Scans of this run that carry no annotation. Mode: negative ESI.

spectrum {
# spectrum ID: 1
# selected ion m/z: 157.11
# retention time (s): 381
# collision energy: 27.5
# m/z	Relative
94.91	13
96.94	5
99.07	6
111.14	15
112.07	7
112.98	65
127.07	7
139.02	80
157.14	1000
}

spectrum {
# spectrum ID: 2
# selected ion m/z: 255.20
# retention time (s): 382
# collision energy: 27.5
# m/z	Relative
209.99	20
210.93	47
223.14	26
236.84	1000
237.96	51
255.05	147
}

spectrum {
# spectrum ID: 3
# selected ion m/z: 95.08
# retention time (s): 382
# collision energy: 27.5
# m/z	Relative
94.14	61
94.88	1000
}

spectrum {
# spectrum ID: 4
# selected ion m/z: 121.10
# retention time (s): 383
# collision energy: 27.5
# m/z	Relative
76.97	43
120.94	1000
}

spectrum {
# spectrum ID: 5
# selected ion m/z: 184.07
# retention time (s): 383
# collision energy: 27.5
# m/z	Relative
89.06	572
97.01	115
100.97	107
108.92	71
112.97	64
124.96	102
138.97	683
140.05	150
141.05	297
152.16	76
152.96	120
155.15	59
165.00	1000
166.07	106
}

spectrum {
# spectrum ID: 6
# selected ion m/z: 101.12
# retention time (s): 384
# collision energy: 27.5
# m/z	Relative
56.92	62
73.07	8
101.02	1000
}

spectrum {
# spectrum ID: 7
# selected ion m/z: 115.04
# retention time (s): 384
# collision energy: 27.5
# m/z	Relative
70.89	49
85.92	6
96.91	16
114.92	1000
}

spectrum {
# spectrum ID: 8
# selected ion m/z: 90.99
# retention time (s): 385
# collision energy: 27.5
# m/z	Relative
58.95	52
70.94	101
74.98	6
88.93	36
90.98	1000
}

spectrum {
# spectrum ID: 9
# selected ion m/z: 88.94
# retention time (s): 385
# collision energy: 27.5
# m/z	Relative
89.00	1000
}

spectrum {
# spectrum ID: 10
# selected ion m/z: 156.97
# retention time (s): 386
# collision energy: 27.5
# m/z	Relative
112.07	6
113.02	60
119.95	7
138.01	8
139.04	56
157.01	1000
}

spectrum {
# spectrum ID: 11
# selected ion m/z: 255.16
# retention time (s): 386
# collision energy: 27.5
# m/z	Relative
236.86	1000
237.99	49
246.08	36
247.10	23
255.04	161
}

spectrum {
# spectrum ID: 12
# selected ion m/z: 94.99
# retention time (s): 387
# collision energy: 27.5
# m/z	Relative
94.20	73
94.89	1000
}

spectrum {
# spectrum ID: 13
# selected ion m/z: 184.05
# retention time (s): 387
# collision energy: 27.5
# m/z	Relative
69.09	56
89.04	432
101.21	85
102.17	84
109.10	48
111.86	53
121.15	95
124.83	59
137.24	47
139.05	1000
140.17	98
141.04	108
164.97	529
167.00	64
}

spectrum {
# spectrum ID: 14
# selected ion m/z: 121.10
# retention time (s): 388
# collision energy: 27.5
# m/z	Relative
77.01	41
121.00	1000
}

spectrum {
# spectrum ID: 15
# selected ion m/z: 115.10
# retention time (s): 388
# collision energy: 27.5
# m/z	Relative
70.78	21
96.99	20
114.98	1000
}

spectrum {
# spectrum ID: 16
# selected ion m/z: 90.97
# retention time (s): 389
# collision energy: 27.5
# m/z	Relative
58.99	30
71.00	62
89.15	21
90.91	1000
}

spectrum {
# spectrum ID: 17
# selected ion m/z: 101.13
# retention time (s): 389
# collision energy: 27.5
# m/z	Relative
57.04	24
100.93	1000
}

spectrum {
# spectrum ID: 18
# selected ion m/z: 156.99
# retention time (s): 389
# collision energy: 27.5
# m/z	Relative
94.94	5
99.09	10
111.05	5
112.04	7
113.01	57
137.91	8
139.05	42
140.00	11
157.01	1000
}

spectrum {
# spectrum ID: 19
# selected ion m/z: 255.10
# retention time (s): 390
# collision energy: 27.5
# m/z	Relative
236.26	75
236.91	1000
237.98	24
245.90	55
254.87	215
}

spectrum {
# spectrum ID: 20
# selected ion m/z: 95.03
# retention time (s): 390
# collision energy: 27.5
# m/z	Relative
94.04	66
94.89	1000
}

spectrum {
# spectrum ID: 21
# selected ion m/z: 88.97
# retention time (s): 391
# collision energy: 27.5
# m/z	Relative
88.04	49
88.93	1000
}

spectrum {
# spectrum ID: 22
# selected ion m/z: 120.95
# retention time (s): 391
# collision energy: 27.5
# m/z	Relative
77.00	44
101.02	5
120.88	1000
}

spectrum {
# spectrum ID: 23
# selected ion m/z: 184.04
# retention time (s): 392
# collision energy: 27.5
# m/z	Relative
57.01	95
88.94	387
101.13	145
109.11	98
124.98	172
138.89	759
141.04	201
153.08	109
155.09	344
161.27	65
165.01	1000
166.17	171
166.98	81
174.51	66
}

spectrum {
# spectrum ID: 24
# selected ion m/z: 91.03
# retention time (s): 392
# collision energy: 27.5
# m/z	Relative
59.01	44
70.90	91
88.93	23
90.89	1000
}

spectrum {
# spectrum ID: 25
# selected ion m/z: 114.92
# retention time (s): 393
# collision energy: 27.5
# m/z	Relative
70.91	12
97.06	13
114.92	1000
}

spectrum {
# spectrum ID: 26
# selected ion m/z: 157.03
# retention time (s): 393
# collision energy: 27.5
# m/z	Relative
84.99	10
96.77	14
99.00	12
110.96	18
111.68	26
113.07	66
113.92	14
115.02	11
124.87	7
138.94	27
157.04	1000
}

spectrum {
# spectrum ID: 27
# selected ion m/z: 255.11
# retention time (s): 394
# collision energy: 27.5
# m/z	Relative
235.92	145
236.86	1000
237.94	92
244.95	58
246.25	81
247.03	35
255.04	123
}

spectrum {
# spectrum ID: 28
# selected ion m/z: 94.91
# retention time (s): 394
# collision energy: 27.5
# m/z	Relative
94.09	67
94.94	1000
}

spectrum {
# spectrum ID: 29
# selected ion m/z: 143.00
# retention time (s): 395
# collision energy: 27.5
# m/z	Relative
70.96	9
98.04	9
99.05	36
102.16	10
112.82	13
124.90	47
143.00	1000
}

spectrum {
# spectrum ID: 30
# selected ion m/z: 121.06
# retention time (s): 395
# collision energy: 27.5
# m/z	Relative
77.01	35
93.04	6
120.99	1000
}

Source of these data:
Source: Rattus norvegicus
MS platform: Thermo Q Exactive Orbitrap
Preparation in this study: Brain hemisphere flash frozen in liquid nitrogen; reversed phase ACE Excel 2 C18-PFP column (100 x 2.1 mm, 2 um); Thermo Q Exactive Orbitrap, positive and negative modes.
Method: negative mode, reversed phase C18-PFP
Material: brain tissue
Sample: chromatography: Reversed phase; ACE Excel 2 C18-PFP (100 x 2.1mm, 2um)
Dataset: Cocaine administration and withdrawal
